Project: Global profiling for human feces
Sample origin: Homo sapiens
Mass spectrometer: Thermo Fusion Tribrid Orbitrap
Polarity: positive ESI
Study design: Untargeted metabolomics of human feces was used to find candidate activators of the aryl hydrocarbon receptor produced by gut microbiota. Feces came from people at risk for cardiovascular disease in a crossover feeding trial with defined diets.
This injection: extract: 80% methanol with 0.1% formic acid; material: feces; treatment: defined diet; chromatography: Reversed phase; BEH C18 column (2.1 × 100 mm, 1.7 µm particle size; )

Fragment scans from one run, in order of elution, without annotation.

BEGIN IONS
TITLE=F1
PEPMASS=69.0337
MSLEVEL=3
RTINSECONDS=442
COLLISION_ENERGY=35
69.0341 100
66.9898 25
66.8240 22
65.7405 28
59.7712 23
59.0985 23
57.6393 22
57.4575 22
56.5994 24
56.5781 23
54.2346 26
53.4929 28
51.0283 30
50.1332 25
END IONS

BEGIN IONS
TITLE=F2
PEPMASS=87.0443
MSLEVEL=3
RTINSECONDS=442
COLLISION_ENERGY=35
77.9893 92
53.8324 93
52.6904 100
END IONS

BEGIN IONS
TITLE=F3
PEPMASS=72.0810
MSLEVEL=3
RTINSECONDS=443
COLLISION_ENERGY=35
72.0809 100
70.0653 23
57.0576 24
56.0499 14
55.0546 16
END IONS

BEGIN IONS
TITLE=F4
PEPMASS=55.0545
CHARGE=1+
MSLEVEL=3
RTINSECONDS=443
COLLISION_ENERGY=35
55.0548 100
END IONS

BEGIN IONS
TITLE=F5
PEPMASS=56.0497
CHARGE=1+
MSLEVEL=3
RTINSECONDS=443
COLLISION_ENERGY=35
56.0499 100
END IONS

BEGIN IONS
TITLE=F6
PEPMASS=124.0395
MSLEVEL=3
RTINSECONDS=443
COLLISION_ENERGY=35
124.0393 100
110.9201 6
96.0445 11
80.0496 48
78.0338 27
END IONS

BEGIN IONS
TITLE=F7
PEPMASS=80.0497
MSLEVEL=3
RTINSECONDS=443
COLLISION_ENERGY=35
80.0497 100
68.8757 2
53.0390 16
END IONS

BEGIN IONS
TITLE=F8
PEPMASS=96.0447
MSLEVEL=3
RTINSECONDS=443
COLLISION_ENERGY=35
96.0445 100
78.0340 20
68.0497 9
END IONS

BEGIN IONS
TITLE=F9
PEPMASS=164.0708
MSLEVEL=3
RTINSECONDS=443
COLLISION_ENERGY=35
154.1323 32
153.7560 32
148.1724 38
136.0756 100
76.6926 28
74.7956 29
END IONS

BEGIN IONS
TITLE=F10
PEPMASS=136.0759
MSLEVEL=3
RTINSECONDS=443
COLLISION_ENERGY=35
70.2608 100
50.5196 77
END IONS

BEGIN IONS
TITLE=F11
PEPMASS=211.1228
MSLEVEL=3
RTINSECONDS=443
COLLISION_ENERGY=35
211.1229 100
209.1079 10
196.1003 28
195.0934 7
178.2761 11
148.1868 9
57.2805 7
END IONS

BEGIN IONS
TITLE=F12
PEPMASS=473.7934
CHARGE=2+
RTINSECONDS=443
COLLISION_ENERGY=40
177.1122 4
145.0861 5
133.0861 34
131.0705 2
101.0599 9
99.0442 3
90.0632 2
89.0599 100
87.0443 16
83.0494 2
73.0650 2
73.0287 7
59.0494 2
57.0338 6
END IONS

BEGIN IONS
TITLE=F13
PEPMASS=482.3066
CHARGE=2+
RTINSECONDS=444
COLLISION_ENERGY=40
177.1121 4
145.0860 5
133.0861 39
131.0704 2
101.0599 9
99.0443 3
90.0633 2
89.0599 100
87.0443 16
83.0494 2
73.0650 2
73.0287 6
59.0494 2
57.0337 6
END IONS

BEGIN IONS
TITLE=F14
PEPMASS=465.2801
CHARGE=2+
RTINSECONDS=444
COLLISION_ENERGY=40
177.1122 4
145.0862 5
133.0860 33
131.0706 1
101.0599 9
99.0442 3
90.0633 2
89.0599 100
87.0443 16
83.0495 2
73.0650 2
73.0287 9
59.0494 3
57.0337 7
END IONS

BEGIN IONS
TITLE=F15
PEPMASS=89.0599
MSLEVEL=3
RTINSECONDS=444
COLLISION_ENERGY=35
89.0603 100
86.4441 65
82.2882 66
END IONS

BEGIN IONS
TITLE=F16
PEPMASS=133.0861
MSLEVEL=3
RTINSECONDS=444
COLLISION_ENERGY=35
108.8353 12
89.0602 100
END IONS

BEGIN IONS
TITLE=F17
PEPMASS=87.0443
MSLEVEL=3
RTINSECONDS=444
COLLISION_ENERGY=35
87.0448 100
61.4450 45
END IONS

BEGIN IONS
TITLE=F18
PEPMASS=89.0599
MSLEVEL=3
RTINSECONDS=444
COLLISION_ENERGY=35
89.0598 76
87.5105 66
81.4339 67
79.4785 79
78.0649 93
77.4213 73
72.0836 100
END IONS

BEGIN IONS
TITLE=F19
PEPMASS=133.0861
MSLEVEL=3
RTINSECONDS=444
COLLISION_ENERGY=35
129.8452 11
123.9739 12
121.9228 11
118.7828 13
114.7704 12
105.8459 11
104.0841 11
94.9652 12
93.8560 11
89.0598 100
87.8426 12
87.7093 11
78.0365 12
77.4551 11
END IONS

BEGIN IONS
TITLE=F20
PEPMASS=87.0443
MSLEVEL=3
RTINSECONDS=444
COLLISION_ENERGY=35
87.0443 100
79.1952 53
78.7847 55
69.8109 63
END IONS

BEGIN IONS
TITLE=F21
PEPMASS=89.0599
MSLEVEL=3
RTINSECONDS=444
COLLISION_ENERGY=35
79.5398 100
77.0175 87
72.6917 93
END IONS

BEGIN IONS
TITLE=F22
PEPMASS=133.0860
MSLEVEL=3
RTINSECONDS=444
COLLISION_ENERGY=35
127.5659 25
126.1277 23
122.8101 25
104.0364 22
94.1577 22
93.5131 24
93.0830 27
92.8255 22
89.0603 100
86.0318 27
86.0201 24
84.9090 22
76.0366 25
69.4948 24
END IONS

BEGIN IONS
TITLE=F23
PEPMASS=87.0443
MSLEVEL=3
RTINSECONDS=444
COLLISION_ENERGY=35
79.3344 69
77.8753 100
73.0270 98
70.4713 77
66.3464 83
65.9839 72
61.9800 69
59.3379 79
58.7732 80
56.0242 79
54.5013 80
54.3981 70
52.6966 88
END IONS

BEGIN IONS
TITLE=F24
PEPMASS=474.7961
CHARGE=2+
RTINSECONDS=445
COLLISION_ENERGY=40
177.1121 4
145.0861 5
134.0894 7
133.0861 37
131.0704 2
101.0599 9
99.0443 3
90.0632 12
89.0599 100
87.0443 15
73.0650 2
73.0287 7
59.0494 3
57.0338 6
END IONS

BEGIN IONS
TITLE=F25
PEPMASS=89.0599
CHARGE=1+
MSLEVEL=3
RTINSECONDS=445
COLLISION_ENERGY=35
87.4684 90
86.7059 88
85.4347 89
73.2307 88
72.3825 100
71.8675 85
66.9581 100
END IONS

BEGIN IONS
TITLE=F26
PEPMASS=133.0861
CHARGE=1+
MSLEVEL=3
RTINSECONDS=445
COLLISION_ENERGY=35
118.6687 47
89.0599 100
END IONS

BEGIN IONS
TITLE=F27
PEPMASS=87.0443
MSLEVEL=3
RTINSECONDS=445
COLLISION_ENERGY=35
75.1773 94
72.4533 82
72.2401 99
71.6332 100
68.3297 90
62.4017 97
62.1646 87
61.1076 90
60.7618 88
59.4597 87
59.4076 82
57.6974 80
52.9447 79
50.3527 85
END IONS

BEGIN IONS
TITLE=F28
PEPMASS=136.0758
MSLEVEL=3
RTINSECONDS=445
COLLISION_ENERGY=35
136.0763 55
95.0493 49
93.0705 27
91.0547 87
82.2917 21
77.0387 100
61.2301 19
END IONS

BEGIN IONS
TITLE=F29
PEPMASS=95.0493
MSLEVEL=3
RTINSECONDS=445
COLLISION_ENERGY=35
95.0490 75
77.0389 100
71.1020 36
65.2673 39
57.0001 35
53.1326 32
END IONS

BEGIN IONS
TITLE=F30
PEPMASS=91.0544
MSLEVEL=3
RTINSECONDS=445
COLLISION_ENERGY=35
91.0541 100
82.1902 15
65.0389 55
END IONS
